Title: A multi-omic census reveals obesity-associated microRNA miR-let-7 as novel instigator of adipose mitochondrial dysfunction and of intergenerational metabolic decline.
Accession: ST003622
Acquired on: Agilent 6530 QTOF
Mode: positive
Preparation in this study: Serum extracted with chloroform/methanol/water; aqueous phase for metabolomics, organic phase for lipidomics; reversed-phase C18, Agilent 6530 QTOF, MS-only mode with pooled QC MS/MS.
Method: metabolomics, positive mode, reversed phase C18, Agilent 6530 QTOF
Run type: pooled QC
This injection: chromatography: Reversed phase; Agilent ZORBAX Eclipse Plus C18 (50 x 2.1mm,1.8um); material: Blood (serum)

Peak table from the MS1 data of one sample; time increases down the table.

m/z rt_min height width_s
61.0083 9.62 1.2e4 11
271.9167 9.62 9.7e3 11
140.9617 9.62 7.3e3 9
230.8903 9.62 5.7e3 9
289.8904 9.62 4.5e3 12
181.9885 9.62 3.4e3 12
89.0096 9.62 2.5e3 18
286.8936 9.64 2.4e3 9
87.5109 9.66 2.0e3 9
295.8858 9.66 1.9e3 12
141.9586 9.69 1.3e5 19
182.9851 9.69 7.8e4 19
287.8890 9.69 2.5e4 7
97.9690 9.69 2.2e4 19
246.8629 9.69 7.8e3 13
139.9638 9.69 7.5e3 16
180.9897 9.69 4.8e3 19
328.9154 9.69 3.5e3 7
285.8960 9.69 3.4e3 11
89.5074 9.71 7.9e4 18
81.9379 9.71 1.3e4 18
90.0084 9.71 8.2e3 18
68.9942 9.71 8.1e3 16
88.5098 9.71 6.3e3 14
110.0163 9.71 4.6e3 15
56.9429 9.71 3.2e3 17
288.8982 9.71 3.0e3 19
200.9946 9.71 2.7e3 17
172.9565 9.74 3.7e4 5
131.9297 9.74 2.0e4 5
277.8600 9.74 6.1e3 5
318.8859 9.74 4.5e3 8
90.9034 9.74 3.3e3 6
133.9688 9.74 2.1e3 6
89.5835 9.74 4.4e3 18
170.9630 9.74 2.7e3 7
320.8858 9.74 2.0e3 5
109.9464 9.78 4.1e3 18
241.8844 9.78 3.8e3 7
199.9786 9.79 1.1e4 8
241.8864 9.79 3.9e3 8
282.9105 9.79 3.0e3 5
258.8868 9.79 2.9e3 14
42.0346 9.79 2.7e3 18
100.9356 9.79 2.2e3 12
299.9099 9.79 2.0e3 9
183.0939 9.79 3.0e3 6
304.8915 9.82 2.6e3 17
